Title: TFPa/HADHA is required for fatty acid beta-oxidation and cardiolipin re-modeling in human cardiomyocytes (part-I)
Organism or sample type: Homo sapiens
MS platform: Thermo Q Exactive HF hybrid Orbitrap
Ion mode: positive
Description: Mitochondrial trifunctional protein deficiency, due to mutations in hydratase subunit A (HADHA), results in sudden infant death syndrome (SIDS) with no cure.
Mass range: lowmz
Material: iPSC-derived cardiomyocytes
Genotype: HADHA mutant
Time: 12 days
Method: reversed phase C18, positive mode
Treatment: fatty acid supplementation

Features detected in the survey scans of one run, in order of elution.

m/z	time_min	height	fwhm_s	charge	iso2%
130.1615	7.70	4.8e5	7	-	-
655.5637	7.70	2.4e5	4	-	-
633.5430	7.70	1.2e6	4	1	12
628.5873	7.70	5.2e5	4	1	-
593.5505	7.70	3.8e5	4	-	-
650.6439	7.70	3.7e5	4	1	-
672.6262	7.70	3.0e5	4	1	-
674.6078	7.70	2.1e5	4	1	-
524.4588	7.71	1.2e6	7	1	13
786.6376	7.71	4.9e5	6	-	-
679.5636	7.71	2.7e5	5	1	20
547.4488	7.72	3.9e5	5	1	-
163.1328	7.72	3.2e6	6	-	-
279.1770	7.73	3.3e5	36	-	-
692.6191	7.74	1.2e6	5	1	12
697.5746	7.74	1.0e6	5	1	18
145.1012	7.74	5.1e5	5	-	-
189.1637	7.74	4.8e5	5	-	-
175.1482	7.74	2.8e5	4	-	-
787.6403	7.74	2.5e5	2	-	-
173.1325	7.74	2.4e5	3	-	-
213.1644	7.75	2.7e5	6	-	-
177.1639	7.75	2.5e5	4	-	-
199.1481	7.75	2.1e5	4	-	-
271.2329	7.76	1.8e6	5	-	-
573.4643	7.76	9.9e5	4	1	7
279.1448	7.76	3.3e5	13	-	-
198.1766	7.76	3.0e5	13	-	-
201.1636	7.76	3.0e5	5	-	-
353.2516	7.76	2.3e5	18	-	-
187.1481	7.76	2.1e5	4	-	-
132.1382	7.77	7.6e5	99	-	-
218.9198	7.77	2.2e5	22	-	-
131.1623	7.78	2.7e6	11	1	-
812.6523	7.78	2.5e5	5	-	-
663.4530	7.78	2.5e5	10	1	-
214.1052	7.78	4.1e5	14	-	-
226.2166	7.80	2.4e5	14	-	-
432.2379	7.80	2.2e5	25	-	-
550.4742	7.81	9.8e5	5	1	-
872.7090	7.81	2.9e5	5	1	-
537.3945	7.82	2.4e5	12	-	-
150.0266	7.83	2.1e6	4	-	-
135.0838	7.83	5.3e5	12	-	-
214.9524	7.83	2.1e5	4	-	-
658.6107	7.83	5.3e5	5	1	-
636.6287	7.83	5.3e5	5	1	-
681.5788	7.85	3.3e5	6	1	-
650.6442	7.85	2.8e5	5	1	-
843.7310	7.86	2.5e5	4	1	-
413.2661	7.86	3.0e6	26	1	-
226.9513	7.86	4.7e5	28	-	-
846.6941	7.86	2.4e5	4	1	-
302.1444	7.87	2.3e6	26	-	-
906.2575	7.87	2.4e5	3	1	66
130.1613	7.88	4.3e5	6	-	-
211.1935	7.89	6.7e5	27	-	-
216.9227	7.89	5.4e5	27	-	-
579.2927	7.89	4.4e5	9	-	-
435.3217	7.89	3.0e5	28	1	-
576.4899	7.89	2.4e5	4	-	-
150.0267	7.89	2.2e6	2	-	-
317.1149	7.89	6.0e5	27	-	-
279.1735	7.89	2.3e5	12	-	-
691.4177	7.90	2.5e5	9	1	-
225.2092	7.91	5.3e5	27	-	-
130.1646	7.91	2.4e5	10	-	-
342.1676	7.91	2.2e5	5	-	-
135.0838	7.92	5.3e5	7	-	-
130.1532	7.92	2.2e5	9	-	-
141.0003	7.93	3.0e6	19	-	-
224.2007	7.94	2.4e5	28	-	-
605.5476	7.94	2.2e5	2	-	-
131.1623	7.95	2.6e6	7	-	-
925.7087	7.96	2.8e5	2	-	-
715.5457	7.97	7.6e5	7	-	-
706.5204	7.97	4.0e5	8	-	-
814.6696	7.97	2.9e5	4	1	-
152.0473	7.98	2.9e5	109	-	-
726.6967	7.99	2.3e6	7	-	-
236.1675	7.99	1.2e6	7	-	-
699.6686	7.99	5.6e5	5	1	-
258.0975	7.99	4.2e5	15	-	-
583.5653	8.00	2.1e5	1	-	-
160.6476	8.01	1.6e6	4	-	-
151.8885	8.01	1.2e6	4	-	-
160.6520	8.01	1.0e6	4	2	-
705.5170	8.01	9.7e5	8	-	-
698.6657	8.01	9.1e5	6	-	-
668.6183	8.01	7.8e5	5	-	-
160.8984	8.01	7.0e5	4	-	-
151.8924	8.01	6.5e5	4	-	-
161.8864	8.01	5.5e5	5	-	-
152.1393	8.01	4.9e5	4	-	-
532.4391	8.01	4.2e5	5	-	-
160.9027	8.01	4.1e5	4	-	-
152.1432	8.01	3.0e5	4	-	-
415.2111	8.01	2.9e5	3	-	-
669.6140	8.02	2.7e6	4	-	-
663.5320	8.02	2.3e6	6	1	17
712.6810	8.02	2.2e6	6	1	17
156.1131	8.02	1.4e6	55	-	-
269.2261	8.02	1.4e6	5	-	-
727.7003	8.02	1.2e6	7	1	-
684.6507	8.02	4.7e5	5	1	-
683.6289	8.02	3.3e5	6	-	-
161.8907	8.02	3.2e5	5	-	-
419.3153	8.02	2.3e5	4	-	-
129.1022	8.03	7.9e5	124	-	-
707.5152	8.03	3.6e5	6	-	-
694.6344	8.03	4.1e5	4	1	-
716.5490	8.03	3.7e5	7	-	-
138.0913	8.03	2.3e5	4	-	-
214.0800	8.04	9.5e5	11	-	-
663.4532	8.06	3.1e5	8	-	-
673.5741	8.06	2.7e5	4	1	-
198.1766	8.06	2.4e5	3	-	-
436.3417	8.06	6.6e5	49	-	-
925.7083	8.06	3.2e5	3	1	-
1037.8343	8.06	2.3e5	2	-	-
699.5900	8.06	2.3e5	4	1	-
214.0704	8.06	2.1e5	3	-	-
214.1015	8.08	7.5e5	4	-	-
324.2168	8.08	2.4e6	50	-	-
214.0738	8.08	3.9e5	13	-	-
131.1623	8.09	2.6e6	6	-	-
698.6420	8.09	6.4e5	4	1	17
676.6604	8.09	6.3e5	5	1	-
830.6624	8.09	2.2e5	3	1	-
608.6335	8.10	8.6e5	4	-	-
630.6161	8.10	2.3e5	4	-	-
369.3515	8.11	2.8e5	5	1	-
751.7645	8.12	4.6e5	5	1	-
609.6368	8.12	3.9e5	4	-	-
950.7779	8.12	2.3e5	5	-	-
688.6003	8.12	2.2e5	4	-	-
632.6337	8.13	2.3e6	4	1	-
737.7493	8.13	1.0e6	5	1	-
694.6816	8.13	2.9e5	4	-	-
730.5844	8.13	2.3e5	4	-	-
233.1121	8.14	4.2e5	54	-	-
214.1087	8.14	2.2e5	2	-	-
721.7545	8.17	3.6e5	5	1	-
198.1767	8.18	2.6e5	10	-	-
634.6496	8.20	1.5e6	5	1	13
656.6316	8.20	4.6e5	5	1	-
131.1623	8.21	2.8e6	13	-	-
135.0837	8.21	5.5e5	22	-	-
139.1230	8.23	4.9e5	122	-	-
211.1935	8.23	7.1e5	47	1	-
429.2399	8.29	3.0e5	22	-	-
579.2929	8.29	7.5e5	8	1	-
323.1965	8.29	5.7e5	48	-	-
661.5738	8.29	5.0e5	4	1	-
226.9512	8.29	4.6e5	45	-	-
691.4183	8.29	4.1e5	8	-	-
435.3216	8.29	4.0e5	40	-	-
371.2402	8.29	3.7e5	8	-	-
353.2516	8.29	2.7e5	10	-	-
279.1447	8.29	2.5e5	16	-	-
214.0738	8.31	3.9e5	5	-	-
130.1613	8.32	5.8e5	14	-	-
142.0039	8.32	2.4e5	22	-	-
213.1910	8.32	2.3e5	19	-	-
130.1533	8.35	2.3e5	12	-	-
279.1734	8.36	2.7e5	24	-	-
325.2204	8.36	4.7e5	50	-	-
218.9197	8.37	2.1e5	25	-	-
214.1018	8.38	1.2e6	42	-	-
130.1644	8.38	2.8e5	17	-	-
214.0703	8.38	2.8e5	4	-	-
214.1121	8.38	2.1e5	7	-	-
552.4901	8.41	1.0e6	6	1	6
131.1623	8.41	2.8e6	8	-	-
795.6285	8.45	4.8e5	3	1	12
812.6551	8.46	1.4e6	4	1	16
817.6105	8.46	1.1e6	4	1	19
131.1623	8.47	2.9e6	16	-	-
214.1086	8.47	3.0e5	19	-	-
342.1677	8.48	2.2e5	8	-	-
135.0838	8.50	5.8e5	32	-	-
317.1148	8.52	7.4e5	45	-	-
338.2325	8.55	6.0e5	49	-	-
216.9226	8.55	5.8e5	44	-	-
214.0705	8.55	2.3e5	8	-	-
214.1087	8.57	2.6e5	8	-	-
236.0727	8.58	8.3e5	47	-	-
214.0739	8.58	4.9e5	18	-	-
149.0162	8.58	2.2e5	5	-	-
164.9205	8.58	2.1e5	16	-	-
675.5900	8.61	1.8e6	5	1	14
635.5970	8.61	4.6e5	4	1	-
670.6345	8.62	7.8e5	4	1	-
130.1614	8.65	5.6e5	2	-	-
279.1735	8.66	2.6e5	18	-	-
198.1767	8.68	2.8e5	7	-	-
303.1469	8.69	3.5e5	38	-	-
636.6655	8.70	5.1e5	5	1	-
130.1533	8.71	2.2e5	8	-	-
130.1613	8.74	5.5e5	2	-	-
